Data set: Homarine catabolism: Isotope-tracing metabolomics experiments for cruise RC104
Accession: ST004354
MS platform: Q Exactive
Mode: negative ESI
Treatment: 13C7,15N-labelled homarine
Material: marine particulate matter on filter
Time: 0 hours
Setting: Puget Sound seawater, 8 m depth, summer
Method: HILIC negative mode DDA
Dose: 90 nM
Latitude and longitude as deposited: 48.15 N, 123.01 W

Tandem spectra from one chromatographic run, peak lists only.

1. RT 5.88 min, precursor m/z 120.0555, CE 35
61.987   121, 65.997   35, 79.029   65, 103.919   28, 120.056   999

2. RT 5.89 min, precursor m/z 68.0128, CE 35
50.002   347, 53.861   17, 62.574   16, 65.997   32, 68.013   999

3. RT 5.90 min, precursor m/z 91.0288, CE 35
50.002   222, 59.013   166, 59.966   50, 63.001   19, 63.006   19, 64.018   54, 74.990   395, 75.961   48, 89.023   26, 91.029   999

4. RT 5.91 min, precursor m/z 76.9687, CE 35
59.966   32, 59.984   18, 76.969   999

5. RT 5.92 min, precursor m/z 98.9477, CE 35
75.933   8, 82.953   22, 94.949   8, 98.948   999

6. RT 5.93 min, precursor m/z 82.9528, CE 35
66.958   55, 82.953   999

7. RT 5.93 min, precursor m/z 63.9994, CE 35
63.961   20, 63.991   999, 63.999   133

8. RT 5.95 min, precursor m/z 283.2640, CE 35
283.264   999

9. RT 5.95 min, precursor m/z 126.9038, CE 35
126.904   999

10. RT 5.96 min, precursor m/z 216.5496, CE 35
62.934   249, 68.964   269, 68.969   347, 94.029   469, 139.093   240, 144.008   703, 145.012   354, 158.045   263, 163.957   274, 164.974   258,
176.032   999

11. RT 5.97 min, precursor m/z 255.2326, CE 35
255.233   999

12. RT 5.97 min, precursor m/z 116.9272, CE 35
71.049   5, 73.028   10, 90.008   8, 99.925   218, 116.927   999

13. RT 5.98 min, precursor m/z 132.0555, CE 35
65.013   118, 67.029   597, 72.890   61, 77.013   85, 81.045   157, 91.029   999, 93.000   116, 105.045   257, 105.129   53, 107.956   57,
132.056   885

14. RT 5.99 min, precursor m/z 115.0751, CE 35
59.013   220, 70.077   45, 71.013   66, 71.049   140, 73.040   74, 97.930   175, 115.075   999

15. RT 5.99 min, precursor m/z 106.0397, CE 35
59.995   56, 64.018   114, 65.013   166, 106.040   999

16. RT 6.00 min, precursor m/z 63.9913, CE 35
62.996   7, 63.961   16, 63.991   999, 63.999   151

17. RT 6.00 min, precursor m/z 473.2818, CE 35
61.987   14, 94.028   7, 123.834   7, 182.223   9, 196.028   8, 205.159   71, 353.838   7, 360.414   8, 361.981   8, 457.252   39,
473.282   999

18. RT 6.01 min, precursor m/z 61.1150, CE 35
60.992   999

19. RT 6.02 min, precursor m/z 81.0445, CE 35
64.018   55, 65.013   176, 81.045   999

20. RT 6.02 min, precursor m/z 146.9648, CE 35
61.987   999

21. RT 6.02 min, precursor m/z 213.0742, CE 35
63.961   99, 64.969   207, 65.968   14, 66.965   9, 92.049   26, 93.053   36, 136.043   30, 137.046   19, 141.001   35, 142.004   51,
146.097   9, 147.100   70, 148.112   11, 149.115   122, 156.011   15, 157.015   24, 213.078   999

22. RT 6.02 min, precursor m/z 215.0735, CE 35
65.957   103, 66.965   216, 92.049   28, 93.053   35, 93.976   5, 94.037   7, 137.026   6, 138.039   30, 139.042   20, 142.996   43,
144.000   49, 144.008   49, 147.100   85, 149.116   128, 151.122   5, 158.007   13, 159.011   17, 171.019   9, 171.102   8, 172.003   9,
176.032   9, 215.074   999

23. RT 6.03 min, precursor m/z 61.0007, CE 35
60.992   999

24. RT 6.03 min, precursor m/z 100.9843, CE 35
56.995   999, 60.992   338, 74.993   352, 84.950   178, 89.118   156

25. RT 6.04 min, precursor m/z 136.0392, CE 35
56.059   403, 62.058   360, 63.961   696, 67.029   444, 92.049   882, 106.040   503, 136.039   999

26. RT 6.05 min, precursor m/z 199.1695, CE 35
61.987   30, 63.935   24, 78.958   35, 83.113   24, 125.000   29, 126.879   24, 188.840   28, 199.170   999

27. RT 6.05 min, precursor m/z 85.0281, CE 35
68.955   564, 72.933   74, 80.077   76, 85.028   999

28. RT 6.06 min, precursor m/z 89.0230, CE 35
55.046   22, 59.013   42, 71.013   34, 89.023   999

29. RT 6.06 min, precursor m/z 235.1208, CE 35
61.987   8, 149.096   10, 177.091   320, 190.099   30, 192.115   7, 203.071   8, 205.065   8, 207.138   28, 216.103   20, 217.087   38,
217.110   37, 218.094   138, 220.098   36, 220.146   28, 235.121   999

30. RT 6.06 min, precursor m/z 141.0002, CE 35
51.965   57, 58.039   65, 63.961   346, 74.993   999, 76.022   73, 141.000   316
